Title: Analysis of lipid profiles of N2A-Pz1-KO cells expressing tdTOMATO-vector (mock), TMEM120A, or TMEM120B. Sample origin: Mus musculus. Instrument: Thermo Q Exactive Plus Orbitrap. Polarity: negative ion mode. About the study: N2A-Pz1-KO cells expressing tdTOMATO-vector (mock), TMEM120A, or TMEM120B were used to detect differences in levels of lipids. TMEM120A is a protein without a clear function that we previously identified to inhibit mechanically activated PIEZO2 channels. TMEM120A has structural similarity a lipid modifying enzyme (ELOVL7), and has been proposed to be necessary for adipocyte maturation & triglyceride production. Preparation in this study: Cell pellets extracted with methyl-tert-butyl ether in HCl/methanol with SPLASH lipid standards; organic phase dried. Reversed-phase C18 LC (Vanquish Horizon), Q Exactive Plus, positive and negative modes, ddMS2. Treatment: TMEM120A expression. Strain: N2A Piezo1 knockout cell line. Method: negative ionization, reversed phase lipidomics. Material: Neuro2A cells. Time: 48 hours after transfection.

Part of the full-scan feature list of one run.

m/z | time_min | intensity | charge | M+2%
204.942 | 12.39 | 7.9e4 | - | -
836.471 | 12.39 | 5.6e4 | - | -
359.295 | 12.40 | 2.6e5 | - | -
722.507 | 12.40 | 1.6e5 | - | -
394.257 | 12.40 | 1.0e5 | - | -
309.107 | 12.40 | 9.2e4 | - | -
355.285 | 12.40 | 8.4e4 | - | -
327.180 | 12.40 | 6.0e4 | - | -
291.007 | 12.40 | 5.3e4 | - | -
743.599 | 12.41 | 2.6e5 | - | -
509.286 | 12.41 | 1.7e5 | - | -
407.257 | 12.41 | 6.3e4 | - | -
1021.527 | 12.41 | 5.0e4 | - | -
859.528 | 12.42 | 3.9e5 | - | -
772.524 | 12.42 | 3.4e5 | - | -
370.301 | 12.42 | 3.1e5 | 1 | 96
520.351 | 12.42 | 2.7e5 | - | -
932.283 | 12.42 | 2.1e5 | - | -
387.026 | 12.42 | 1.3e5 | - | -
738.421 | 12.42 | 8.8e4 | - | -
827.557 | 12.42 | 8.2e4 | - | -
346.260 | 12.42 | 5.4e4 | - | -
505.411 | 12.42 | 5.3e4 | - | -
377.236 | 12.42 | 4.9e4 | - | -
939.523 | 12.43 | 2.3e5 | - | -
721.418 | 12.43 | 2.1e5 | - | -
619.567 | 12.43 | 1.4e5 | - | -
824.558 | 12.43 | 1.1e5 | - | -
833.042 | 12.43 | 9.5e4 | - | -
431.317 | 12.43 | 9.5e4 | - | -
769.616 | 12.43 | 7.2e4 | 1 | -
238.037 | 12.43 | 4.8e4 | - | -
457.351 | 12.43 | 4.6e4 | - | -
759.520 | 12.44 | 1.7e5 | 1 | 34
351.221 | 12.44 | 8.7e4 | - | -
413.312 | 12.44 | 6.6e4 | - | -
338.239 | 12.44 | 6.3e4 | - | -
667.475 | 12.44 | 6.1e4 | - | -
401.344 | 12.44 | 5.7e4 | - | -
203.946 | 12.44 | 5.2e4 | - | -
780.482 | 12.45 | 1.2e5 | 1 | -
453.298 | 12.45 | 1.0e5 | - | -
989.541 | 12.45 | 5.5e4 | - | -
721.504 | 12.45 | 3.3e5 | - | -
720.916 | 12.45 | 1.9e5 | 1 | -
285.035 | 12.45 | 1.7e5 | - | -
910.568 | 12.45 | 9.9e4 | 1 | -
498.969 | 12.45 | 8.5e4 | - | -
318.254 | 12.45 | 7.2e4 | - | -
775.563 | 12.45 | 6.2e4 | - | -
374.296 | 12.45 | 5.4e4 | - | -
905.559 | 12.45 | 5.2e4 | - | -
416.308 | 12.46 | 2.5e5 | - | -
373.313 | 12.46 | 2.2e5 | 1 | -
495.303 | 12.46 | 8.6e4 | - | -
702.442 | 12.46 | 7.6e4 | - | -
306.027 | 12.46 | 5.1e4 | - | -
742.539 | 12.46 | 4.8e4 | - | -
227.054 | 12.47 | 3.5e5 | - | -
933.537 | 12.47 | 3.1e5 | - | -
537.488 | 12.47 | 1.4e5 | - | -
201.025 | 12.47 | 1.3e5 | - | -
555.289 | 12.47 | 9.2e4 | - | -
941.497 | 12.47 | 5.8e4 | - | -
783.503 | 12.48 | 1.5e5 | - | -
234.976 | 12.48 | 1.5e5 | - | -
760.552 | 12.48 | 8.6e4 | - | -
917.531 | 12.48 | 6.4e4 | - | -
845.538 | 12.48 | 5.8e4 | - | -
271.191 | 12.48 | 5.7e4 | - | -
608.320 | 12.48 | 5.4e4 | - | -
759.503 | 12.49 | 3.9e5 | - | -
793.525 | 12.49 | 8.6e4 | 1 | -
236.971 | 12.49 | 8.3e4 | - | -
522.322 | 12.49 | 7.8e4 | - | -
471.262 | 12.49 | 7.5e4 | - | -
372.317 | 12.49 | 6.7e4 | - | -
804.482 | 12.49 | 6.7e4 | - | -
935.257 | 12.49 | 5.9e4 | - | -
1015.540 | 12.49 | 5.6e4 | - | -
510.988 | 12.49 | 5.2e4 | - | -
305.023 | 12.50 | 3.9e5 | - | -
1179.738 | 12.50 | 3.2e5 | 1 | 28
340.330 | 12.50 | 1.4e5 | - | -
383.317 | 12.50 | 9.9e4 | - | -
760.347 | 12.50 | 8.5e4 | - | -
367.038 | 12.50 | 7.0e4 | - | -
581.363 | 12.50 | 6.3e4 | - | -
377.267 | 12.50 | 4.8e4 | - | -
838.513 | 12.50 | 4.7e4 | - | -
1047.542 | 12.51 | 1.4e5 | 1 | -
381.337 | 12.51 | 1.3e5 | - | -
508.481 | 12.51 | 8.1e4 | - | -
1027.555 | 12.51 | 5.3e4 | - | -
815.555 | 12.51 | 1.5e5 | 1 | -
769.505 | 12.51 | 1.3e5 | 1 | -
475.030 | 12.51 | 7.5e4 | - | -
265.048 | 12.51 | 5.8e4 | - | -
894.306 | 12.51 | 5.7e4 | - | -
823.555 | 12.52 | 2.9e5 | - | -
